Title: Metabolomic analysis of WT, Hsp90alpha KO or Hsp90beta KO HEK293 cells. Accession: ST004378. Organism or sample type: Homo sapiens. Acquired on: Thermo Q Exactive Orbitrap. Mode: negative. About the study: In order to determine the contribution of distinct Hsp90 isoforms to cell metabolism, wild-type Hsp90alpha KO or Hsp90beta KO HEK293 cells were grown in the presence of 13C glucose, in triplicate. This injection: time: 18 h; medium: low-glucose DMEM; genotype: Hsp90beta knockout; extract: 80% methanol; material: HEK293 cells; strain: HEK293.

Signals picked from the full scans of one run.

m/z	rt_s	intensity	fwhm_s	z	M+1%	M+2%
361.173	633	4.6e4	7	-	-	-
118.055	633	3.3e4	12	-	-	-
149.056	634	1.5e5	16	-	-	-
84.951	634	8.2e4	23	-	-	-
152.936	634	7.9e4	25	-	-	-
186.052	634	5.6e4	12	-	-	-
173.045	634	4.5e4	12	-	-	-
787.130	635	4.0e5	13	1	29	18
130.957	635	2.7e5	29	-	-	-
130.042	635	2.5e5	60	-	-	-
213.017	635	2.2e5	11	-	-	-
82.954	635	2.1e5	25	-	-	-
722.068	635	1.4e5	18	-	-	-
581.050	635	1.3e5	16	-	-	-
164.840	635	1.3e5	20	-	-	-
132.954	635	9.8e4	29	-	-	-
256.050	635	9.0e4	18	-	-	-
159.030	635	8.2e4	37	-	-	-
144.992	635	7.4e4	50	-	-	-
177.060	635	6.3e4	18	-	-	-
323.056	635	5.4e4	12	-	-	-
169.098	635	5.2e4	29	-	-	-
350.114	635	4.4e4	10	-	-	-
211.001	636	4.4e5	12	-	-	-
161.057	636	1.9e5	14	-	-	-
95.976	636	1.8e5	26	-	-	-
543.063	636	9.8e4	11	-	-	-
104.029	636	8.9e4	12	-	-	-
725.085	636	6.6e4	16	-	-	-
792.146	636	5.8e4	11	-	-	-
397.149	636	5.3e4	10	-	-	-
357.107	636	4.9e4	7	-	-	-
366.142	636	4.8e4	7	-	-	-
314.112	636	4.7e4	10	-	-	-
236.078	636	4.3e4	6	-	-	-
96.973	636	4.2e4	19	-	-	-
120.055	636	3.6e4	23	-	-	-
703.104	638	4.7e5	16	1	25	36
545.070	638	1.9e5	14	-	-	-
77.567	638	1.1e5	13	-	-	-
